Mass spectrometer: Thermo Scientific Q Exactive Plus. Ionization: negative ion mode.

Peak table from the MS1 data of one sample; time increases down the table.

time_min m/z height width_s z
1.53 424.140 3.2e5 13 1
1.53 185.010 1.6e5 5 -
1.54 306.120 8.7e4 5 -
1.55 213.088 2.2e5 5 -
1.55 259.094 1.2e5 6 -
1.57 434.178 1.2e5 13 1
1.58 781.322 1.1e6 12 1
1.58 308.110 1.0e5 6 -
1.58 147.066 6.0e5 23 1
1.58 190.018 5.0e5 6 -
1.58 844.344 2.3e5 14 1
1.58 91.925 1.7e5 12 -
1.58 817.299 9.9e4 11 1
1.58 275.023 8.8e4 6 -
1.59 144.067 1.1e6 6 1
1.59 292.141 3.4e5 12 1
1.59 912.447 2.6e5 7 1
1.61 157.051 9.5e5 13 1
1.61 259.130 8.6e5 6 1
1.61 276.018 4.2e5 11 -
1.61 361.107 3.6e5 7 1
1.61 284.026 2.4e5 11 1
1.61 202.109 2.4e5 8 -
1.61 251.053 2.3e5 6 -
1.61 242.013 2.2e5 41 -
1.61 325.125 1.9e5 6 1
1.61 283.079 1.8e5 9 -
1.61 198.075 1.7e5 8 -
1.61 205.066 1.6e5 5 -
1.61 206.997 1.6e5 12 -
1.61 369.115 1.6e5 8 -
1.61 491.194 1.4e5 5 1
1.61 173.046 1.3e5 29 -
1.61 487.167 1.2e5 10 -
1.61 355.136 1.1e5 6 -
1.61 455.141 9.1e4 11 -
1.61 360.099 8.8e4 7 -
1.62 281.099 4.8e5 10 1
1.62 216.034 3.9e5 5 -
1.62 216.088 2.9e5 6 1
1.62 205.036 2.8e5 7 -
1.62 406.105 1.3e5 8 1
1.62 99.045 1.3e5 5 -
1.62 294.120 1.1e5 5 -
1.62 232.119 1.1e5 11 -
1.62 217.029 1.0e5 7 -
1.63 230.013 1.6e5 7 -
1.63 153.033 1.5e5 5 -
1.65 301.104 2.5e5 7 1
1.66 355.125 3.4e5 7 1
1.66 201.088 9.9e4 8 -
1.67 145.051 1.4e5 15 -
1.67 235.073 1.1e5 6 -
1.68 83.050 1.0e5 7 -
1.69 302.136 1.2e5 9 1
1.70 244.047 2.2e5 8 1
1.71 273.146 7.6e5 15 1
1.71 186.077 1.7e5 9 1
1.72 180.053 1.1e6 6 1
1.72 230.115 9.3e4 8 -
1.73 232.083 1.9e5 8 1
1.74 213.125 3.3e5 7 1
1.74 201.125 1.4e5 8 1
1.74 138.056 1.3e5 8 -
1.76 553.189 1.3e5 6 1
1.76 170.046 1.1e5 7 -
1.77 138.020 1.8e5 14 -
1.78 633.189 1.6e5 6 1
1.79 184.062 9.6e4 8 -
1.80 219.078 1.3e5 6 -
1.81 262.130 4.7e5 25 -
1.82 163.061 5.0e5 3 1
1.84 491.200 1.1e5 5 1
1.85 167.035 1.6e5 6 1
1.88 432.174 2.7e5 6 1
1.88 468.151 1.5e5 6 1
1.88 487.167 1.1e5 21 1
1.89 207.088 2.3e5 9 1
1.90 252.147 1.7e5 7 1
1.91 330.070 1.4e5 8 -
1.91 303.084 1.3e5 9 1
1.91 181.037 1.1e5 7 -
1.92 160.008 1.7e5 6 -
1.92 257.078 1.5e5 9 1
1.92 320.074 1.4e5 8 1
1.93 147.066 8.5e5 3 -
1.94 273.110 4.9e5 7 1
1.96 174.077 7.6e5 6 1
1.96 88.988 7.4e5 10 -
1.98 112.986 4.4e5 7 -
1.98 211.073 3.8e5 7 1
1.99 245.067 9.4e4 6 -
2.00 147.066 9.7e5 4 -
2.00 291.109 3.5e5 8 1
2.00 421.183 1.9e5 11 1
2.01 169.014 9.9e4 8 -
2.04 115.040 4.9e5 13 -
2.06 204.981 1.9e5 29 -
2.06 243.051 1.6e5 7 -
2.07 202.072 1.1e6 6 1
